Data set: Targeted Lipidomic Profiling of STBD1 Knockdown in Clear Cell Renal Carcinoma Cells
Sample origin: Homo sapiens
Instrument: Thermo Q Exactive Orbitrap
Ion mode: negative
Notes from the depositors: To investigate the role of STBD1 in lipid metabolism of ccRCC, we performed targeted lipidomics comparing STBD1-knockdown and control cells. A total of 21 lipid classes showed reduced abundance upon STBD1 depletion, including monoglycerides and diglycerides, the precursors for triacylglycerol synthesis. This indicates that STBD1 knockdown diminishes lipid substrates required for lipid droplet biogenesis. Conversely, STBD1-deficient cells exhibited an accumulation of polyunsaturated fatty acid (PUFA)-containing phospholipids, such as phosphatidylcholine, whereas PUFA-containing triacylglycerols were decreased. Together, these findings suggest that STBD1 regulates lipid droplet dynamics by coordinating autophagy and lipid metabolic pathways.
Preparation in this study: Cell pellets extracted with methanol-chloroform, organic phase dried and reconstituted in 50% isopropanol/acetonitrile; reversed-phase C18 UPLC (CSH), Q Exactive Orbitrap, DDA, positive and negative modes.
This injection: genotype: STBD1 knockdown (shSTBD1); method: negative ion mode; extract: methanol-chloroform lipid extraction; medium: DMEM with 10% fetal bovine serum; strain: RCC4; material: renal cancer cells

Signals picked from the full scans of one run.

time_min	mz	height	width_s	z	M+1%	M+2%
2.08	655.4227	1.4e4	10	-	-	-
2.11	526.3522	1.4e5	12	1	28	6
2.11	504.2717	3.9e4	10	1	26	-
2.11	402.3019	3.5e4	12	-	-	-
2.14	554.3474	1.9e4	15	1	36	-
2.14	338.9463	1.3e4	28	-	-	-
2.19	248.9840	2.2e4	213	-	-	-
2.22	462.3000	1.8e5	11	1	23	-
2.22	438.3001	1.4e5	10	1	21	-
2.22	552.3683	4.3e4	12	1	29	-
2.22	428.3178	1.4e4	10	-	-	-
2.28	401.1434	2.0e4	9	-	-	-
2.31	464.3159	3.3e4	9	1	26	-
2.35	358.2430	1.7e4	12	-	-	-
2.39	377.1433	1.7e4	9	-	-	-
2.47	328.2321	1.4e4	10	-	-	-
2.49	339.2334	1.7e4	14	1	28	-
2.52	271.2283	1.3e5	13	1	17	-
2.52	636.3507	3.8e4	11	1	36	-
2.52	508.3415	2.2e4	13	-	-	-
2.54	704.3378	2.7e4	8	-	-	-
2.54	450.2999	2.6e4	14	1	39	-
2.54	506.3258	2.4e4	20	-	-	-
2.57	523.3496	3.1e4	11	1	22	-
2.59	594.3787	3.2e4	12	1	30	-
2.59	472.1566	2.9e4	10	1	42	-
2.59	456.1618	1.8e4	8	-	-	-
2.62	427.1589	5.9e4	10	1	37	-
2.62	356.1302	5.7e4	9	1	18	-
2.62	327.2336	1.5e4	10	-	-	-
2.65	327.1275	1.8e5	9	1	7	-
2.65	297.2440	8.9e4	15	1	23	-
2.65	372.1252	3.8e4	8	1	27	-
2.65	328.1351	3.6e4	8	-	-	-
2.65	548.2982	2.8e4	12	1	43	-
2.65	428.1878	1.9e4	9	-	-	-
2.65	464.1641	1.5e4	10	-	-	-
2.65	474.1932	1.2e4	8	-	-	-
2.67	346.1015	2.4e4	8	-	-	-
2.67	616.2857	1.9e4	11	-	-	-
2.76	454.1356	2.5e4	10	1	34	53
2.76	462.2554	1.7e4	18	-	-	-
2.76	658.3908	1.3e4	12	-	-	-
2.79	353.1432	1.0e5	11	1	27	-
2.79	429.1957	8.3e4	10	1	28	-
2.79	382.1461	4.7e4	11	1	20	-
2.79	667.5343	4.0e4	8	1	36	-
2.79	412.1930	3.9e4	10	1	33	-
2.79	473.2834	2.0e4	12	1	27	-
2.79	403.2674	2.0e4	10	-	-	-
2.79	429.2670	1.7e4	10	-	-	-
2.79	492.1092	1.6e4	12	-	-	-
2.79	455.2107	1.4e4	9	-	-	-
2.79	486.1934	1.4e4	9	-	-	-
2.79	455.1921	1.3e4	10	-	-	-
2.82	403.1588	3.8e4	11	1	27	-
2.82	398.1408	3.3e4	12	1	31	-
2.82	448.1570	1.6e4	11	-	-	-
2.82	490.1121	1.5e4	12	-	-	-
2.82	457.3178	1.4e4	24	-	-	-
2.85	396.3488	2.0e4	11	-	-	-
2.85	432.1615	1.7e4	11	-	-	-
2.89	552.3683	1.6e4	15	1	35	-
2.97	458.1775	1.9e4	11	-	-	-
2.99	429.1746	5.1e4	9	1	36	-
2.99	474.1723	3.0e4	9	1	37	-
2.99	343.2503	1.4e4	15	-	-	-
2.99	285.2440	1.3e4	19	-	-	-
3.03	342.2476	3.3e4	11	-	-	-
3.05	554.3836	6.0e4	13	1	30	8
3.05	424.1566	4.5e4	10	1	36	-
3.05	532.3030	4.2e4	10	1	25	-
3.05	408.1616	4.0e4	10	1	25	-
3.05	430.3332	1.5e4	12	-	-	-
3.07	379.1588	1.0e5	10	1	29	9
3.07	398.1323	1.9e4	8	-	-	-
3.10	600.2909	2.1e4	12	1	31	-
3.10	668.2780	1.6e4	10	-	-	-
3.19	341.1431	6.6e4	10	-	-	-
3.19	370.1459	1.9e4	9	-	-	-
3.19	386.1411	1.7e4	8	-	-	-
3.21	466.3312	1.2e5	12	1	28	5
3.21	675.3362	1.5e4	10	-	-	-
3.21	534.3190	1.4e4	8	-	-	-
3.24	551.3304	1.9e4	10	-	-	-
3.24	342.1507	1.3e4	8	-	-	-
3.31	377.2736	1.3e4	12	-	-	-
3.36	701.3520	4.7e4	11	1	47	-
3.36	587.3746	4.4e4	11	1	39	-
3.39	577.3458	6.3e4	12	1	33	35
3.39	541.3691	2.8e4	11	-	-	-
3.39	367.1587	2.8e4	10	-	-	-
3.39	604.3647	2.4e4	11	1	29	-
3.41	405.1745	2.7e4	9	-	-	-
3.46	481.3329	2.2e4	13	-	-	-
3.50	601.2800	1.4e4	9	-	-	-
3.52	533.2925	4.1e4	13	1	36	-
3.52	550.2826	1.7e4	12	1	43	-
3.55	499.3649	2.2e4	13	-	-	-
3.64	403.2647	4.2e4	10	1	40	-
3.67	356.2636	1.5e4	13	1	37	-
3.68	299.2595	5.2e4	14	1	24	-
3.75	552.3846	1.3e4	6	-	-	-
3.78	441.2036	2.8e4	12	-	-	-
3.81	551.3808	3.3e4	11	-	-	-
3.81	437.3046	1.4e4	9	-	-	-
3.86	258.9008	2.3e4	21	-	-	-
3.86	322.8871	1.7e4	24	3	56	-
3.86	376.9040	1.7e4	30	-	-	-
3.86	214.1446	1.5e4	9	-	-	-
3.86	522.8373	1.3e4	32	-	-	-
3.89	371.1535	5.1e4	11	1	23	-
3.89	368.8897	4.5e4	27	-	-	-
3.89	328.9040	4.3e4	28	-	-	-
3.89	304.9144	4.2e4	26	-	-	-
3.89	239.9029	4.0e4	25	-	-	-
3.89	354.1508	3.7e4	12	-	-	-
3.89	526.8503	3.0e4	27	-	-	-
3.89	507.8760	2.7e4	24	-	-	-
3.89	221.1545	2.6e4	22	-	-	-
3.89	365.8879	2.5e4	25	-	-	-
3.89	212.9106	2.3e4	25	-	-	-
3.89	514.1334	2.2e4	13	-	-	-
3.89	427.1145	2.2e4	8	-	-	-
3.89	431.1130	2.2e4	10	-	-	-
3.89	452.8725	2.1e4	27	-	-	-
3.89	330.8994	2.1e4	12	-	-	-
3.89	433.8743	2.0e4	27	-	-	-
3.89	424.9107	2.0e4	10	-	-	-
3.89	388.8590	1.9e4	10	-	-	-
3.89	275.8796	1.9e4	19	-	-	-
3.89	300.9025	1.8e4	28	-	-	-
3.89	390.8745	1.8e4	12	-	-	-
3.89	501.8619	1.7e4	20	-	-	-
3.89	427.8590	1.7e4	27	-	-	-
3.89	536.8848	1.6e4	26	-	-	-
3.89	708.8275	1.6e4	28	-	-	-
3.89	227.1651	1.6e4	14	-	-	-
3.89	534.8620	1.6e4	30	-	-	-
3.89	579.8417	1.5e4	18	-	-	-
3.89	382.1665	1.5e4	10	-	-	-
3.89	393.8940	1.4e4	25	-	-	-
3.89	296.8907	1.4e4	38	-	-	-
3.89	392.1249	1.4e4	10	-	-	-
3.89	515.8967	1.4e4	13	-	-	-
3.89	445.8323	1.4e4	22	-	-	-
3.89	260.9164	1.3e4	25	-	-	-
3.89	318.8748	1.3e4	10	-	-	-
3.89	317.9517	1.3e4	14	-	-	-
3.91	594.3964	1.6e5	10	1	41	14
3.91	396.8914	8.0e4	27	-	-	-
3.91	353.1641	7.5e4	10	1	23	-
3.91	255.2330	6.1e4	11	1	20	-
3.91	236.1054	4.0e4	11	-	-	-
3.91	576.8645	3.8e4	30	-	-	-
3.91	398.8867	3.6e4	24	-	-	-
3.91	371.9012	3.5e4	22	-	-	-
3.91	390.1276	3.4e4	12	-	-	-
3.91	398.2131	3.2e4	10	-	-	-
3.91	532.8665	3.1e4	28	-	-	-
3.91	530.8669	2.4e4	32	-	-	-
3.91	430.1139	2.4e4	8	-	-	-
3.91	458.8624	2.4e4	23	-	-	-
3.91	372.9018	2.4e4	22	-	-	-
3.91	594.8383	2.4e4	28	-	-	-
3.91	526.8760	2.1e4	14	-	-	-
3.91	339.2333	2.1e4	19	-	-	-
3.91	717.3766	1.9e4	8	-	-	-
3.91	662.8261	1.9e4	22	-	-	-
3.91	398.1618	1.8e4	11	-	-	-
3.91	361.1638	1.8e4	29	-	-	-
3.91	434.1438	1.7e4	11	-	-	-
3.91	515.1353	1.7e4	10	-	-	-
3.91	372.1378	1.6e4	10	-	-	-
3.91	590.8247	1.6e4	22	-	-	-
3.91	495.8464	1.6e4	29	-	-	-
3.91	604.8724	1.6e4	27	-	-	-
3.91	454.8500	1.6e4	13	-	-	-
3.91	379.9221	1.5e4	8	-	-	-
3.91	453.9268	1.5e4	11	-	-	-
3.91	498.1387	1.5e4	10	-	-	-
3.91	231.8711	1.5e4	26	-	-	-
3.91	566.8358	1.5e4	14	-	-	-
3.91	734.8309	1.5e4	19	-	-	-
3.91	395.9087	1.4e4	20	-	-	-
3.91	309.2077	1.3e4	13	-	-	-
3.91	460.8575	1.3e4	21	-	-	-
3.91	250.9815	1.3e4	28	-	-	-
3.91	402.8576	1.3e4	8	-	-	-
3.94	649.3899	1.4e5	11	1	43	8
3.94	473.2830	8.5e4	11	1	26	-
3.94	440.8896	4.3e4	24	-	-	-
3.94	231.9315	4.2e4	18	-	-	-
3.94	433.1136	3.4e4	10	-	-	-
3.94	386.8626	3.1e4	15	-	-	-
3.94	462.8793	2.8e4	26	-	-	-
3.94	326.9037	2.6e4	24	-	-	-
3.94	316.8972	2.4e4	12	-	-	-
3.94	511.8531	2.1e4	27	-	-	-
3.94	446.3315	2.0e4	10	-	-	-
3.94	226.9659	2.0e4	10	-	-	-
3.94	384.8626	2.0e4	22	-	-	-
3.94	384.8849	1.9e4	34	-	-	-
3.94	472.3472	1.8e4	11	-	-	-
3.94	432.1144	1.7e4	8	-	-	-
3.94	203.0599	1.6e4	13	-	-	-
3.94	370.8868	1.6e4	14	-	-	-
3.94	575.8637	1.5e4	14	-	-	-
3.94	466.8742	1.5e4	32	-	-	-
3.94	520.8593	1.5e4	29	-	-	-
3.94	776.8145	1.3e4	11	-	-	-
3.94	476.0860	1.2e4	10	-	-	-
3.96	394.8910	6.2e4	25	-	-	-
3.96	464.8788	3.9e4	29	-	-	-
3.96	439.8889	3.4e4	28	-	-	-
3.96	644.8519	2.7e4	33	-	-	-
3.96	375.8781	2.5e4	22	-	-	-
3.96	367.2646	1.7e4	33	-	-	-
3.96	524.8500	1.6e4	22	-	-	-
3.96	534.3571	1.5e4	17	-	-	-
3.96	456.8619	1.4e4	25	-	-	-
3.96	592.8381	1.4e4	16	-	-	-
3.96	563.8337	1.3e4	29	-	-	-
3.99	438.8745	1.3e4	24	-	-	-
3.99	240.9285	1.3e4	22	-	-	-
4.02	620.4117	2.3e4	6	-	-	-
4.02	207.1388	1.3e4	23	-	-	-
4.02	634.8237	1.2e4	39	-	-	-
4.07	410.1771	1.7e5	13	1	31	-
4.07	400.1477	8.3e4	11	1	29	33
4.07	662.4230	4.3e4	10	1	47	-
4.07	397.1691	2.7e4	11	-	-	-
4.07	380.1664	2.6e4	10	-	-	-
4.07	416.1431	2.6e4	11	-	-	-
4.07	424.2290	2.3e4	10	-	-	-
4.07	712.8392	1.7e4	36	-	-	-
4.07	349.2367	1.4e4	8	-	-	-
4.07	540.1493	1.2e4	11	-	-	-
4.10	281.2489	5.5e4	11	1	15	-
4.10	675.4056	4.3e4	13	1	34	-
4.10	646.4276	3.9e4	10	1	48	-
4.10	379.1796	3.6e4	10	-	-	-
4.10	338.1977	1.8e4	25	-	-	-
4.10	483.2231	1.4e4	10	-	-	-
4.10	506.8618	1.3e4	26	-	-	-
4.12	528.8455	1.3e4	11	-	-	-
4.12	580.3625	1.2e4	13	-	-	-
4.15	457.2268	4.9e4	13	1	27	-
4.15	723.5967	4.3e4	8	1	42	-
4.15	440.2242	4.2e4	11	1	24	-
4.15	458.8896	2.7e4	31	-	-	-
4.15	455.3192	2.4e4	8	-	-	-
4.15	431.2991	1.9e4	9	-	-	-
4.15	248.9097	1.7e4	40	-	-	-
4.15	697.3605	1.5e4	11	1	49	-
4.15	832.2547	1.5e4	11	-	-	-
4.15	484.1637	1.3e4	6	-	-	-
4.18	457.2065	3.6e4	11	1	36	-
4.18	733.3375	3.3e4	11	1	67	52
4.18	743.3659	2.7e4	12	1	63	-
4.18	502.2038	2.0e4	11	-	-	-
4.18	482.1664	1.7e4	10	-	-	-
4.18	457.2987	1.5e4	10	-	-	-
4.18	486.2082	1.4e4	6	-	-	-
4.42	346.8724	1.9e4	5	-	-	-
4.42	348.8697	1.6e4	3	-	-	-
4.42	407.1901	1.6e4	8	-	-	-
4.49	370.2790	9.8e4	14	1	29	-
4.58	492.3467	4.6e4	15	-	-	-
4.61	346.8722	1.9e4	6	-	-	-
4.64	493.3503	1.4e4	15	-	-	-
4.78	369.1743	2.2e4	11	1	18	-
4.84	839.4883	1.9e4	15	-	-	-
4.91	553.4597	1.4e4	11	-	-	-
4.93	395.1900	1.6e4	9	-	-	-
4.98	459.3276	7.6e4	10	1	36	-
5.01	815.4885	2.2e4	21	1	54	-
5.01	495.3043	1.4e4	9	-	-	-
5.03	425.3068	2.6e4	9	1	29	-
5.26	226.9626	1.9e4	14	-	-	-
5.29	443.2479	1.5e5	11	1	31	9
5.29	578.1417	9.9e4	10	1	40	44
5.29	559.2171	3.5e4	11	1	37	-
5.29	568.1129	3.0e4	11	1	45	62
5.29	489.2536	1.4e4	10	-	-	-
5.32	479.2248	4.7e4	10	1	34	41
5.32	765.4717	3.3e4	14	1	58	-
5.32	588.1706	3.3e4	10	1	38	-
5.37	431.2475	2.5e4	8	-	-	-
5.37	650.4411	2.4e4	11	1	42	-
5.37	1265.9813	1.8e4	24	-	-	-
5.37	935.4977	1.4e4	13	-	-	-
5.37	818.5562	1.3e4	11	-	-	-
5.39	459.3274	1.2e5	8	-	-	-
5.39	460.3306	6.0e4	8	-	-	-
5.39	1326.7523	2.6e4	9	1	92	-
5.39	315.8338	1.3e4	21	-	-	-
5.42	583.3779	7.4e4	8	1	40	34
5.42	505.3331	3.8e4	9	1	38	-
5.42	1001.4782	3.2e4	17	-	-	-
5.42	1069.4646	2.2e4	14	-	-	-
5.45	593.4068	5.7e4	8	1	45	-
5.47	933.4908	6.1e4	16	1	55	-
5.47	923.4619	1.3e4	14	-	-	-
5.53	791.4879	8.5e4	19	-	-	-
5.53	536.3724	4.1e4	8	1	48	-
5.53	562.3880	3.6e4	9	-	-	-
5.53	1123.6759	3.0e4	8	1	62	-
5.53	844.5702	2.1e4	21	-	-	-
5.55	677.4210	9.1e4	9	1	39	-
5.55	474.3627	8.5e4	6	1	34	-
5.55	576.8641	5.2e4	13	-	-	-
5.55	339.2332	3.0e4	28	-	-	-
5.55	426.2447	2.9e4	8	-	-	-
5.55	294.9531	2.9e4	16	-	-	-
5.55	714.8433	2.6e4	19	-	-	-
5.55	566.9028	2.5e4	11	-	-	-
5.55	511.8531	2.4e4	27	-	-	-
5.55	226.9660	2.3e4	13	-	-	-
5.55	288.9366	2.1e4	9	-	-	-
5.55	300.9024	2.1e4	33	-	-	-
5.55	500.8532	2.1e4	21	-	-	-
5.55	466.8744	1.8e4	27	-	-	-
5.55	434.8624	1.6e4	26	-	-	-
5.55	590.8250	1.5e4	37	-	-	-
5.55	917.5413	1.5e4	19	-	-	-
5.55	782.8317	1.5e4	60	-	-	-
5.55	860.5659	1.4e4	27	-	-	-
5.55	438.8743	1.3e4	41	-	-	-
5.58	446.9062	1.8e5	13	1	10	-
5.58	514.8934	1.7e5	13	1	11	-
5.58	588.8982	1.5e5	13	-	-	-
5.58	412.1926	1.5e5	11	1	28	-
5.58	473.2828	1.5e5	9	1	28	-
5.58	461.1448	1.3e5	8	-	-	-
5.58	459.1442	1.1e5	8	-	-	-
5.58	311.2020	1.0e5	21	1	22	-
5.58	458.1453	9.7e4	8	-	-	-
5.58	396.8913	9.0e4	13	-	-	-
5.58	455.1460	8.0e4	8	-	-	-
5.58	265.1481	8.0e4	11	1	16	-
5.58	399.1845	7.9e4	8	-	-	-
5.58	439.8888	6.9e4	9	-	-	-
5.58	510.8821	6.5e4	63	-	-	-
5.58	508.8768	6.1e4	9	-	-	-
5.58	578.8698	6.0e4	22	-	-	-
5.58	374.9068	5.8e4	117	-	-	-
5.58	328.9041	5.4e4	11	-	-	-
5.58	362.9408	5.3e4	14	1	24	-
5.58	390.9022	5.1e4	9	-	-	-
5.58	464.8788	4.7e4	13	-	-	-
5.58	457.1443	4.5e4	8	-	-	-
5.58	398.8868	4.4e4	11	-	-	-
5.58	238.9316	4.4e4	106	-	-	-
5.58	1352.7682	4.4e4	8	1	81	-
5.58	507.8762	4.2e4	11	-	-	-
5.58	322.9141	4.2e4	16	-	-	-
5.58	436.8776	4.1e4	14	-	-	-
5.58	532.8663	4.0e4	14	-	-	-
5.58	304.9143	4.0e4	13	-	-	-
5.58	572.8526	3.7e4	73	-	-	-
5.58	365.8877	3.5e4	13	-	-	-
5.58	372.9020	3.3e4	6	-	-	-
5.58	640.8401	3.2e4	16	-	-	-
5.58	526.8508	3.0e4	11	-	-	-
5.58	644.8518	2.7e4	13	-	-	-
5.58	254.9168	2.7e4	11	-	-	-
5.58	469.9132	2.6e4	11	-	-	-
5.58	421.2272	2.5e4	14	-	-	-
5.58	375.8781	2.5e4	11	-	-	-
5.58	433.8749	2.5e4	13	-	-	-
5.58	381.2802	2.5e4	19	-	-	-
5.58	207.9308	2.5e4	8	-	-	-
5.58	401.9257	2.4e4	26	-	-	-
5.58	376.9037	2.4e4	11	-	-	-
5.58	604.8722	2.3e4	16	-	-	-
5.58	296.8906	2.3e4	24	-	-	-
5.58	536.8846	2.3e4	13	-	-	-
5.58	454.8499	2.3e4	9	-	-	-
5.58	211.0973	2.3e4	13	-	-	-
5.58	560.8852	2.1e4	11	-	-	-
5.58	598.8546	2.1e4	22	-	-	-
5.58	393.8939	2.0e4	11	-	-	-
5.58	792.8608	2.0e4	11	-	-	-
5.58	388.8587	2.0e4	13	-	-	-
5.58	328.1685	1.7e4	16	-	-	-
5.58	658.8116	1.6e4	35	-	-	-
5.58	704.8144	1.6e4	16	-	-	-
5.58	260.9162	1.6e4	13	-	-	-
5.58	504.1174	1.5e4	8	-	-	-
5.58	432.8657	1.5e4	65	-	-	-
5.58	624.8676	1.5e4	14	-	-	-
5.58	429.8606	1.4e4	16	-	-	-
5.58	859.4741	1.4e4	17	-	-	-
5.58	457.3175	1.4e4	17	-	-	-
5.58	402.8853	1.4e4	29	-	-	-
5.58	618.8503	1.3e4	33	-	-	-
5.58	453.9411	1.3e4	11	-	-	-
5.58	366.8749	1.2e4	25	-	-	-
5.60	235.9259	1.7e5	13	-	-	-
